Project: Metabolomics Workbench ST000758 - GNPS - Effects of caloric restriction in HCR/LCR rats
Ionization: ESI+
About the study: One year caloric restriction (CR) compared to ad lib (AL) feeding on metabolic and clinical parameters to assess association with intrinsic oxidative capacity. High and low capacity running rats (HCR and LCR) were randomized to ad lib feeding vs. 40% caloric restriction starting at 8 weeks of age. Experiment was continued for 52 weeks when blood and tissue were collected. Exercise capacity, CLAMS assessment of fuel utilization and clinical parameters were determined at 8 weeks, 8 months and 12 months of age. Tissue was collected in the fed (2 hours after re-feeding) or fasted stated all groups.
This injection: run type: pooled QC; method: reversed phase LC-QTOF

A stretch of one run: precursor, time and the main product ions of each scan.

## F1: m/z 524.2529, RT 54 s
strong (>30%): 451.164
medium (5-30%): 331.130 387.193 395.100 433.152 507.231 524.252
weak (<5%): 377.089

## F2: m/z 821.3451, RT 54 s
strong (>30%): 407.181 437.193 453.170
medium (5-30%): 407.134 423.153 455.177 821.345
weak (<5%): 407.276 437.154 451.172 451.706 525.280

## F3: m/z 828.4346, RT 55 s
strong (>30%): 397.201 414.227
medium (5-30%): 119.085 263.126 415.208 432.248
weak (<5%): 217.117 247.131 281.130 407.180 460.269 766.273 768.010

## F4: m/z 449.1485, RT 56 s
strong (>30%): 337.026 393.087 449.146
medium (5-30%): 147.118 260.994 431.350
weak (<5%): 83.049 163.018 175.014 389.334 393.122 413.337 431.373

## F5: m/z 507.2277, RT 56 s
strong (>30%): 395.097 451.167
medium (5-30%): 111.089 175.013 331.138 339.255 373.227 377.094 387.003 449.222 451.142 489.354 507.220
weak (<5%): 103.132 136.087 321.239 331.120

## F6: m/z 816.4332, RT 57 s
strong (>30%): 251.127 385.199 415.209 432.235 474.284
medium (5-30%): 119.087 133.065 135.080 261.112 263.128 281.135 402.226 439.246 457.261 616.196 816.422
weak (<5%): 161.130 177.124 295.110 305.175 323.174 397.206 401.190 401.202 402.256 473.128 474.148 616.168 756.112 780.477 816.444

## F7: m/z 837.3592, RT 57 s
strong (>30%): 423.157 453.165 495.215
medium (5-30%): 837.348
weak (<5%): 405.157 406.159 415.220 416.208 423.252 432.236 438.199

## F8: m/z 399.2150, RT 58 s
strong (>30%): 343.130
medium (5-30%): 119.086 175.015 227.047 235.145 283.107 287.068 299.159 338.963
weak (<5%): 83.052 129.069 175.064 199.073 256.962 274.972 321.205 339.221 356.977

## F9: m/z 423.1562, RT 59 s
strong (>30%): 423.156
medium (5-30%): 350.101 406.163
weak (<5%): 293.029 294.036 346.023 349.093 405.161

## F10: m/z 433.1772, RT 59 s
strong (>30%): 119.087 416.215
medium (5-30%): 120.090 133.065 134.068 135.081 136.084 281.139 282.142
weak (<5%): 107.088 296.122 398.204 415.208

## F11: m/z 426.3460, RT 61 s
strong (>30%): 409.315
medium (5-30%): 88.116 119.084 390.353 391.279 408.336 409.161 409.224
weak (<5%): 85.104 91.057 149.026 373.308 409.347

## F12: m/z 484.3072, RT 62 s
strong (>30%): 403.357 413.340 431.350 449.360 467.369 484.305
medium (5-30%): 88.112 173.135 291.230 327.198 333.273 389.342 421.372
weak (<5%): 81.073 89.060 100.113 119.086 133.086 151.111 157.083 163.146 177.165 186.220 263.130 273.248 277.243 279.232 293.250 315.268 317.244 327.225 395.332 403.389 405.366 425.104 439.106

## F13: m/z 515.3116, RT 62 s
strong (>30%): 515.309
medium (5-30%): 59.063
weak (<5%): 100.113 119.089 498.242

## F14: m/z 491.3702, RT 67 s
strong (>30%): 491.375
medium (5-30%): 371.210 372.248 387.259 431.230 431.261 432.223 456.237 473.355
weak (<5%): 195.123 197.137 281.002 473.373

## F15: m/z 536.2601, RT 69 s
strong (>30%): 501.390 519.232 536.263
medium (5-30%): 105.070 133.063 279.121 337.023 393.087 399.177 449.146 465.378 483.390 519.402
weak (<5%): 223.171 256.967 265.018 281.052 340.249 405.301 465.353 466.183 483.365 503.078 518.385

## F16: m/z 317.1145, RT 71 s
strong (>30%): 256.965 282.250 317.115
medium (5-30%): 98.975 196.919 196.950 214.953 254.251 264.243 274.981 300.261
weak (<5%): 68.062 69.072 81.071 82.076 95.087 97.103 107.082 110.102 124.122 128.059 136.935 162.140 174.117 230.248 236.240 246.225

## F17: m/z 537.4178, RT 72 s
strong (>30%): 519.405 520.234
medium (5-30%): 105.072 133.067 279.120 341.239 393.078 394.083 405.300 449.133 465.371 502.392 520.146 537.419
weak (<5%): 79.056 134.067 280.123 337.029 372.947 373.277 392.294 400.180 403.281 416.025 484.393 501.380 501.399 520.279 520.401

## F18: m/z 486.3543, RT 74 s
strong (>30%): 88.114 415.355 433.363 451.382 486.352
medium (5-30%): 67.060 149.135 185.115 263.237 397.347 405.368 469.267 469.384
weak (<5%): 135.080 137.133 173.131 433.310 469.361

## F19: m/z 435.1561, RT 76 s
strong (>30%): 435.155
weak (<5%): 119.083

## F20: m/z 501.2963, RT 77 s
strong (>30%): 501.296
medium (5-30%): 59.064 471.241
weak (<5%): 274.281 338.285 471.228

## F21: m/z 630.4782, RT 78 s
strong (>30%): 630.474
medium (5-30%): 133.086 459.275 518.738
weak (<5%): 89.061 104.108 177.112 177.126 184.071 243.227 281.244 399.278 459.300 467.187 519.234 557.177 570.268 570.295 571.188 572.328 572.350 572.361 600.286 613.443 613.454

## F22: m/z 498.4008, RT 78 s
strong (>30%): 327.200 498.400
medium (5-30%): 89.062 133.086 177.109 481.366
weak (<5%): 221.139 295.229 327.241 372.978 427.369 463.372

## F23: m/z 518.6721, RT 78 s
strong (>30%): 184.071 455.186 500.318
medium (5-30%): 104.106 119.085 281.235 313.265 319.199 415.205 427.207 457.222 476.309 483.290 483.309 483.347 500.298 500.381 501.253 501.401
weak (<5%): 86.094 235.112

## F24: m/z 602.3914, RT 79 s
strong (>30%): 544.339
medium (5-30%): 104.107 184.073 526.327
weak (<5%): 542.309

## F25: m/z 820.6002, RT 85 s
strong (>30%): 820.595
medium (5-30%): 542.318 635.383
weak (<5%): 89.061 133.085 177.112 483.244 518.320 520.338 803.559

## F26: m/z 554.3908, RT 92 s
strong (>30%): 496.339
medium (5-30%): 184.073 478.329 554.393
weak (<5%): 104.107

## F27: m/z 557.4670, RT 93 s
strong (>30%): 133.086 371.227 372.231 504.412 522.424 540.428
medium (5-30%): 89.060 134.089 177.111 178.115 392.362 416.285 486.398 499.349 526.301
weak (<5%): 90.065 221.140 224.174 283.171 284.181 327.203 343.260 344.262 376.366 380.290 391.354 394.375 406.374 468.381 468.395 527.304 555.638 555.667

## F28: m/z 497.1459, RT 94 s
strong (>30%): 184.074 185.077 479.332
medium (5-30%): 104.108 105.112 125.000 314.277
weak (<5%): 86.099 258.109 313.274 420.259 478.328

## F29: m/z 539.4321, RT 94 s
strong (>30%): 503.413 504.408 521.418 539.429
medium (5-30%): 184.073 223.167 391.360 407.322 467.386 468.392 485.383 485.401 486.400 522.419
weak (<5%): 97.101 104.104 119.081 149.092 163.144 165.164 263.230 343.256 379.279 393.379 405.362 418.037 476.897

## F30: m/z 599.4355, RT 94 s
strong (>30%): 599.437
medium (5-30%): 104.107 496.344 497.345 498.346
weak (<5%): 184.075 185.080 432.352 435.212 453.184 478.325 483.263 526.199 526.216 537.291 558.259 564.436 582.242

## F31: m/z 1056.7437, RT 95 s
strong (>30%): 518.321 1056.740
medium (5-30%): 534.293
weak (<5%): 459.247 496.330

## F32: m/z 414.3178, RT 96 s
strong (>30%): 271.155 397.296
medium (5-30%): 121.064 133.086 165.091 177.109 209.118 294.181 312.188 361.312 397.194
weak (<5%): 71.087 77.049 89.061 165.101 247.199 271.179 291.234 293.178 333.333 351.339 354.206 379.332

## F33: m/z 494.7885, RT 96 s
strong (>30%): 229.006 435.179
medium (5-30%): 183.037 184.079 435.155 477.200 477.223 477.308
weak (<5%): 236.081

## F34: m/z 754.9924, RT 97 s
strong (>30%): 496.337 518.319 754.989
medium (5-30%): 104.107 184.072 459.245 478.323
weak (<5%): 313.269 386.059 752.558

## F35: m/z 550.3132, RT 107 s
strong (>30%): 119.085 184.072 533.293
medium (5-30%): 133.064 235.148 237.162 309.133 413.200
weak (<5%): 59.062 129.054 135.080 151.075 175.062 279.119 279.137 291.124 297.135 399.214 435.155 491.234 522.357

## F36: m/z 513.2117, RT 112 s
strong (>30%): 457.150 513.213
medium (5-30%): 250.983 478.396 496.406
weak (<5%): 184.074 442.378 460.388

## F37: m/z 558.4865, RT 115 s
strong (>30%): 281.246 299.258 317.268 523.436
medium (5-30%): 189.162 207.173 225.185 245.226 261.204 263.236 505.420 541.446
weak (<5%): 97.102 123.115 125.132 133.099 137.132 147.115 155.142 161.132 165.127 179.144 243.197 253.250 417.298 442.177 469.397 487.407

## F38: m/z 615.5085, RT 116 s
strong (>30%): 133.085 415.252 416.256
medium (5-30%): 89.061 134.089 177.112 178.114 221.137 598.462
weak (<5%): 327.198 371.228 372.231 613.521

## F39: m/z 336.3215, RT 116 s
strong (>30%): 151.096 319.291 336.324
medium (5-30%): 89.061 133.085 169.157 301.289
weak (<5%): 67.057 69.071 81.071 83.086 95.084 109.103 121.100 123.117 133.102 135.115 161.129 175.150 319.250

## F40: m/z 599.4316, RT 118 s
strong (>30%): 319.194 599.429
medium (5-30%): 59.061 184.073 219.171 337.206 435.169 511.360 512.356 526.297 581.377
weak (<5%): 104.108 163.110 179.106 346.176 364.186 470.222 477.181 510.345 512.412 529.323 539.350 582.347 582.420 582.466
